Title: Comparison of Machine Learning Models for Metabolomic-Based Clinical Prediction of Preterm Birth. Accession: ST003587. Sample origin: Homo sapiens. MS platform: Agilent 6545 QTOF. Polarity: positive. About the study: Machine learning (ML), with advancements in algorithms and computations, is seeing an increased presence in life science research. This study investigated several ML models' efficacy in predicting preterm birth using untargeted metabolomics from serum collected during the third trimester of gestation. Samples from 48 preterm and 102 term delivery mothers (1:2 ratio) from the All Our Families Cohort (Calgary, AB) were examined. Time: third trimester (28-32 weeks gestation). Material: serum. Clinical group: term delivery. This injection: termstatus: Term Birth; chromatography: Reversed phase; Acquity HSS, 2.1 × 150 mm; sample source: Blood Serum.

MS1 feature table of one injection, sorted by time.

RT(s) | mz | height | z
149 | 276.113 | 6.0e2 | -
149 | 215.052 | 2.7e3 | -
149 | 126.055 | 1.1e3 | -
149 | 195.082 | 9.8e2 | -
150 | 139.095 | 1.4e3 | -
150 | 235.137 | 7.9e2 | -
150 | 216.122 | 8.4e2 | -
150 | 305.146 | 3.8e3 | -
150 | 305.085 | 8.0e2 | -
151 | 187.094 | 3.1e3 | -
152 | 239.088 | 6.5e2 | -
152 | 172.096 | 6.9e2 | -
153 | 323.156 | 3.7e3 | 1
153 | 77.039 | 2.4e3 | -
153 | 149.059 | 4.3e3 | 1
153 | 210.050 | 2.8e3 | -
153 | 91.054 | 2.5e3 | -
153 | 93.070 | 1.3e3 | -
153 | 102.046 | 1.1e3 | -
153 | 105.069 | 1.1e3 | -
154 | 188.068 | 4.2e3 | 1
154 | 225.123 | 3.0e3 | 1
154 | 282.119 | 1.4e3 | -
154 | 250.038 | 1.1e3 | -
154 | 471.229 | 1.1e3 | -
154 | 118.065 | 8.0e2 | -
154 | 119.072 | 7.8e2 | -
155 | 243.083 | 3.8e3 | -
155 | 211.057 | 1.6e3 | -
155 | 273.093 | 8.5e2 | -
156 | 175.107 | 1.2e3 | -
156 | 310.127 | 7.5e2 | -
156 | 265.154 | 6.3e2 | -
157 | 92.536 | 2.1e3 | -
157 | 306.149 | 5.9e2 | -
157 | 328.138 | 1.7e3 | -
157 | 124.064 | 8.7e2 | -
157 | 206.033 | 7.0e2 | -
157 | 87.080 | 1.9e3 | -
157 | 118.046 | 1.8e3 | -
157 | 167.067 | 1.0e3 | -
157 | 193.045 | 8.6e2 | -
157 | 233.032 | 6.1e2 | -
157 | 200.060 | 5.9e2 | -
158 | 227.088 | 3.6e3 | -
158 | 113.059 | 9.2e2 | -
158 | 127.073 | 8.8e2 | -
160 | 184.028 | 6.8e2 | -
160 | 159.065 | 8.7e2 | -
160 | 187.057 | 1.1e3 | -
160 | 90.028 | 7.0e2 | -
161 | 191.068 | 7.6e2 | -
161 | 173.080 | 1.3e3 | -
162 | 158.118 | 3.6e3 | 1
162 | 204.123 | 1.7e3 | -
162 | 285.177 | 9.0e2 | -
162 | 261.059 | 8.7e2 | -
163 | 90.091 | 1.8e3 | -
163 | 114.091 | 1.3e3 | -
164 | 303.104 | 1.1e3 | -
165 | 192.063 | 3.6e3 | 1
165 | 180.101 | 1.2e3 | -
166 | 270.144 | 9.6e2 | -
166 | 169.083 | 1.1e3 | -
166 | 181.094 | 1.5e3 | -
167 | 231.083 | 1.5e3 | -
167 | 187.094 | 8.1e2 | -
167 | 158.002 | 1.3e3 | -
167 | 139.075 | 1.3e3 | -
167 | 120.531 | 1.2e3 | -
167 | 186.074 | 8.7e2 | -
167 | 205.044 | 2.9e3 | -
167 | 125.060 | 1.3e3 | -
168 | 132.004 | 3.7e3 | -
168 | 68.993 | 3.1e3 | -
168 | 146.041 | 6.1e2 | -
168 | 319.099 | 1.9e3 | -
169 | 295.128 | 1.9e3 | 1
169 | 269.149 | 9.6e2 | -
169 | 240.122 | 6.4e2 | -
169 | 224.126 | 6.6e2 | -
170 | 125.986 | 4.1e3 | -
170 | 184.040 | 2.4e3 | -
170 | 185.042 | 2.0e3 | -
170 | 164.068 | 9.6e2 | -
170 | 81.520 | 1.2e3 | -
170 | 334.172 | 9.0e2 | -
170 | 147.052 | 3.0e3 | -
170 | 239.088 | 1.1e3 | -
171 | 185.078 | 2.4e3 | -
171 | 321.141 | 1.2e3 | -
171 | 216.122 | 2.2e3 | 1
171 | 320.157 | 1.1e3 | -
171 | 154.047 | 7.4e2 | -
172 | 245.099 | 2.8e3 | -
172 | 182.079 | 9.6e2 | -
172 | 218.174 | 6.9e2 | -
172 | 224.090 | 1.0e3 | -
172 | 137.045 | 7.2e2 | -
173 | 281.115 | 7.2e2 | -
173 | 171.063 | 2.7e3 | -
173 | 215.089 | 2.0e3 | -
173 | 167.067 | 1.7e3 | -
173 | 203.088 | 6.3e2 | -
174 | 84.959 | 2.0e3 | -
174 | 197.078 | 1.9e3 | -
174 | 201.073 | 1.9e3 | -
174 | 200.071 | 1.1e3 | -
174 | 123.092 | 8.5e2 | -
174 | 228.084 | 7.5e2 | -
174 | 211.094 | 4.4e3 | -
174 | 130.065 | 7.9e2 | -
174 | 319.139 | 8.3e2 | -
175 | 229.104 | 2.7e3 | 1
175 | 226.105 | 7.3e2 | -
175 | 259.075 | 6.9e2 | -
175 | 233.099 | 7.4e2 | -
176 | 102.091 | 9.1e2 | -
176 | 255.083 | 9.7e2 | -
176 | 184.169 | 3.2e3 | 1
177 | 107.541 | 7.1e2 | -
177 | 87.028 | 7.1e2 | -
177 | 155.068 | 6.0e2 | -
177 | 219.053 | 2.1e3 | -
178 | 164.068 | 1.2e3 | -
178 | 233.076 | 1.0e3 | -
178 | 296.064 | 7.8e2 | -
178 | 117.540 | 6.3e2 | -
178 | 212.149 | 6.1e2 | -
178 | 203.139 | 7.7e2 | -
178 | 181.047 | 1.9e3 | -
179 | 220.115 | 1.4e3 | -
179 | 188.031 | 9.9e2 | -
179 | 116.070 | 9.1e2 | -
179 | 212.128 | 8.9e2 | -
180 | 379.710 | 1.7e3 | 2
180 | 138.053 | 1.2e3 | -
180 | 273.093 | 2.1e3 | -
180 | 228.120 | 2.0e3 | -
180 | 180.063 | 1.8e3 | -
180 | 242.099 | 1.5e3 | -
180 | 231.083 | 2.5e3 | -
180 | 147.030 | 1.4e3 | -
180 | 178.122 | 6.5e2 | -
180 | 143.070 | 6.2e2 | -
181 | 223.057 | 1.7e3 | -
181 | 249.064 | 8.1e2 | -
181 | 252.083 | 7.2e2 | -
181 | 245.099 | 3.0e3 | 1
181 | 207.023 | 1.0e3 | -
181 | 214.143 | 8.2e2 | -
181 | 101.007 | 6.4e2 | -
182 | 195.062 | 1.3e3 | -
182 | 121.520 | 9.8e2 | -
182 | 289.124 | 1.2e3 | -
182 | 339.190 | 7.8e2 | -
183 | 211.143 | 1.3e3 | -
183 | 218.137 | 9.9e2 | -
183 | 110.059 | 7.0e2 | -
183 | 226.104 | 4.7e3 | 1
183 | 232.154 | 4.1e3 | 1
183 | 173.078 | 2.4e3 | -
183 | 248.148 | 6.8e2 | -
183 | 167.067 | 1.3e3 | -
184 | 238.106 | 1.8e3 | -
184 | 176.073 | 2.0e3 | -
184 | 257.149 | 1.6e3 | -
184 | 170.117 | 1.3e3 | -
184 | 192.063 | 1.0e3 | -
184 | 279.131 | 8.8e2 | -
184 | 233.069 | 6.4e2 | -
185 | 168.064 | 3.8e3 | 1
185 | 257.098 | 2.7e3 | -
185 | 170.081 | 1.5e3 | -
185 | 225.109 | 8.4e2 | -
185 | 95.085 | 7.0e2 | -
185 | 215.089 | 2.2e3 | -
185 | 190.047 | 1.0e3 | -
185 | 142.976 | 8.8e2 | -
185 | 271.041 | 6.0e2 | -
185 | 140.068 | 2.9e3 | -
185 | 130.526 | 1.1e3 | -
185 | 151.039 | 1.1e3 | -
185 | 247.128 | 9.4e2 | -
185 | 184.094 | 6.5e2 | -
186 | 201.073 | 3.8e3 | -
186 | 239.088 | 2.1e3 | -
186 | 279.169 | 1.1e3 | -
186 | 276.143 | 6.2e2 | -
186 | 301.125 | 3.7e3 | 1
186 | 169.097 | 1.8e3 | -
186 | 144.102 | 8.1e2 | -
187 | 165.052 | 6.4e2 | -
187 | 201.109 | 1.1e3 | -
187 | 186.112 | 6.8e2 | -
188 | 315.104 | 6.5e2 | -
188 | 133.051 | 7.9e2 | -
188 | 319.135 | 7.2e2 | -
188 | 194.078 | 6.0e2 | -
189 | 172.133 | 2.9e3 | 1
189 | 224.089 | 2.5e3 | -
189 | 251.055 | 7.8e2 | -
189 | 87.028 | 1.5e3 | -
189 | 280.078 | 1.1e3 | -
189 | 236.044 | 6.5e2 | -
189 | 200.128 | 6.0e2 | -
189 | 97.065 | 7.0e2 | -
189 | 124.076 | 6.0e2 | -
190 | 107.541 | 1.5e3 | -
190 | 144.081 | 7.1e2 | -
190 | 204.159 | 1.1e3 | -
190 | 471.229 | 9.0e2 | -
190 | 277.124 | 7.4e2 | -
190 | 205.044 | 7.1e2 | -
190 | 225.121 | 1.2e3 | -
190 | 186.045 | 9.3e2 | -
190 | 329.204 | 6.6e2 | -
191 | 149.057 | 9.3e2 | -
191 | 235.055 | 6.0e2 | -
191 | 168.100 | 8.2e2 | -
191 | 242.100 | 8.1e2 | -
191 | 300.133 | 7.4e2 | -
192 | 193.084 | 3.2e3 | -
192 | 247.114 | 1.6e3 | -
192 | 101.949 | 1.2e3 | -
192 | 146.118 | 1.8e3 | -
192 | 126.055 | 1.7e3 | -
192 | 185.128 | 4.4e3 | 1
192 | 287.109 | 3.7e3 | -
192 | 231.083 | 1.0e3 | -
193 | 100.112 | 8.5e2 | -
193 | 126.091 | 7.3e2 | -
193 | 221.089 | 3.7e3 | -
193 | 108.044 | 1.1e3 | -
193 | 227.052 | 5.9e2 | -
193 | 303.104 | 1.7e3 | -
193 | 111.044 | 7.2e2 | -
193 | 222.073 | 5.8e2 | -
194 | 189.074 | 6.4e2 | -
195 | 214.143 | 3.5e3 | 1
195 | 143.070 | 2.7e3 | -
195 | 165.052 | 1.5e3 | -
195 | 269.149 | 7.9e2 | -
195 | 111.525 | 6.8e2 | -
195 | 253.067 | 7.9e2 | -
195 | 115.076 | 7.4e2 | -
195 | 113.060 | 7.1e2 | -
196 | 175.034 | 1.3e3 | -
196 | 276.143 | 3.9e3 | 1
196 | 140.143 | 1.3e3 | -
196 | 249.064 | 1.2e3 | -
196 | 306.149 | 1.0e3 | -
196 | 102.033 | 9.7e2 | -
196 | 491.655 | 4.4e3 | 2
196 | 404.214 | 3.4e3 | 1
196 | 966.338 | 2.4e3 | 1
196 | 165.112 | 2.1e3 | -
196 | 153.052 | 9.8e2 | -
196 | 105.525 | 7.6e2 | -
196 | 113.541 | 6.8e2 | -
197 | 944.356 | 2.3e3 | 1
197 | 472.682 | 2.3e3 | 2
197 | 244.128 | 8.2e2 | -
197 | 196.095 | 6.5e2 | -
197 | 335.156 | 5.9e2 | -
197 | 166.084 | 4.3e3 | 1
197 | 231.053 | 5.8e2 | -
197 | 301.125 | 2.3e3 | 1
197 | 164.068 | 6.4e2 | -
198 | 309.180 | 1.7e3 | 1
198 | 273.130 | 1.6e3 | -
198 | 111.080 | 1.2e3 | -
198 | 212.096 | 1.1e3 | -
198 | 185.115 | 5.9e2 | -
198 | 258.169 | 2.2e3 | -
198 | 250.105 | 6.3e2 | -
199 | 191.092 | 2.5e3 | 1
199 | 222.112 | 9.2e2 | -
199 | 194.079 | 1.2e3 | -
199 | 152.107 | 6.6e2 | -
200 | 582.298 | 4.5e3 | 1
200 | 195.074 | 1.9e3 | -
200 | 220.058 | 1.1e3 | -
200 | 289.125 | 1.1e3 | -
200 | 265.114 | 1.0e3 | -
200 | 255.083 | 7.9e2 | -
200 | 277.116 | 6.8e2 | -
200 | 155.069 | 6.5e2 | -
201 | 199.058 | 3.0e3 | -
201 | 542.293 | 2.4e3 | 1
201 | 323.156 | 2.1e3 | 1
201 | 171.063 | 9.7e2 | -
201 | 351.151 | 9.2e2 | -
201 | 269.030 | 5.8e2 | -
201 | 228.123 | 1.7e3 | -
201 | 182.078 | 1.5e3 | -
201 | 173.065 | 2.0e3 | 2
201 | 329.089 | 8.3e2 | -
202 | 363.131 | 4.2e3 | 1
202 | 145.086 | 3.7e3 | 1
202 | 229.104 | 3.7e3 | -
202 | 109.064 | 2.1e3 | -
202 | 167.067 | 1.9e3 | -
202 | 57.069 | 1.8e3 | -
202 | 205.044 | 1.4e3 | -
202 | 391.130 | 1.2e3 | -
202 | 164.060 | 1.2e3 | -
202 | 525.220 | 1.1e3 | -
202 | 98.975 | 1.1e3 | -
202 | 124.007 | 1.1e3 | -
202 | 124.041 | 1.0e3 | -
202 | 264.038 | 1.0e3 | -
202 | 263.114 | 8.5e2 | -
202 | 254.106 | 8.0e2 | -
202 | 293.090 | 8.0e2 | -
202 | 357.088 | 7.8e2 | -
202 | 124.990 | 7.7e2 | -
202 | 385.113 | 6.5e2 | -
202 | 569.184 | 6.2e2 | -
202 | 167.997 | 3.0e3 | -
202 | 367.148 | 2.8e3 | 1
202 | 103.528 | 1.3e3 | -
202 | 115.075 | 1.2e3 | -
202 | 242.069 | 1.2e3 | -
202 | 110.011 | 9.4e2 | -
202 | 547.202 | 7.7e2 | -
202 | 105.015 | 7.5e2 | -
202 | 133.047 | 6.3e2 | -
202 | 275.082 | 5.9e2 | -
202 | 114.970 | 5.9e2 | -
202 | 121.539 | 5.8e2 | -
202 | 334.172 | 1.1e3 | -
202 | 201.043 | 6.4e2 | -
202 | 237.109 | 6.2e2 | -
203 | 243.183 | 4.3e3 | 2
203 | 225.110 | 3.1e3 | -
203 | 241.068 | 2.1e3 | -
203 | 367.182 | 1.4e3 | -
203 | 485.357 | 1.3e3 | 1
203 | 237.072 | 8.2e2 | -
203 | 211.143 | 2.2e3 | -
203 | 202.047 | 1.7e3 | -
203 | 184.096 | 8.3e2 | -
203 | 282.131 | 6.4e2 | -
203 | 203.027 | 6.2e2 | -
203 | 163.034 | 1.5e3 | -
203 | 395.177 | 1.4e3 | 1
203 | 202.108 | 1.0e3 | -
203 | 298.095 | 6.4e2 | -
204 | 321.141 | 1.5e3 | -
204 | 255.120 | 1.0e3 | -
204 | 225.122 | 3.2e3 | -
204 | 120.080 | 1.2e3 | -
204 | 249.156 | 7.0e2 | -
204 | 299.155 | 5.8e2 | -
204 | 323.100 | 9.9e2 | -
204 | 290.099 | 6.8e2 | -
205 | 293.146 | 2.6e3 | -
205 | 139.051 | 1.6e3 | -
205 | 256.174 | 7.1e2 | -
205 | 239.147 | 2.7e3 | -
205 | 223.144 | 2.3e3 | 1
205 | 102.091 | 9.7e2 | -
205 | 87.028 | 8.4e2 | -
205 | 294.134 | 1.3e3 | -
206 | 111.044 | 3.7e3 | -
206 | 135.101 | 3.6e3 | -
206 | 201.109 | 1.9e3 | -
206 | 208.094 | 1.2e3 | -
206 | 173.018 | 3.7e3 | -
206 | 569.291 | 1.6e3 | -
206 | 219.053 | 1.4e3 | -
206 | 104.518 | 1.1e3 | -
206 | 259.048 | 7.7e2 | -
206 | 73.065 | 6.3e2 | -
206 | 167.001 | 3.5e3 | -
206 | 208.028 | 7.2e2 | -
207 | 181.072 | 3.1e3 | -
207 | 271.078 | 7.2e2 | -
207 | 117.102 | 3.8e3 | -
207 | 239.141 | 1.5e3 | -
207 | 221.170 | 8.7e2 | -
207 | 693.366 | 8.5e2 | -
207 | 139.084 | 7.8e2 | -
207 | 180.064 | 7.0e2 | -
207 | 346.173 | 6.3e2 | -
207 | 276.119 | 8.6e2 | -
207 | 294.094 | 7.8e2 | -
207 | 152.081 | 7.3e2 | -
208 | 257.098 | 2.6e3 | -
208 | 390.199 | 2.4e3 | 1
208 | 249.060 | 1.7e3 | -
208 | 394.232 | 1.2e3 | -
208 | 115.054 | 7.1e2 | -
208 | 373.190 | 6.2e2 | -
208 | 275.109 | 2.8e3 | -
208 | 409.187 | 2.8e3 | 1
208 | 379.182 | 2.5e3 | 1
208 | 267.133 | 2.3e3 | -
208 | 142.065 | 1.1e3 | -
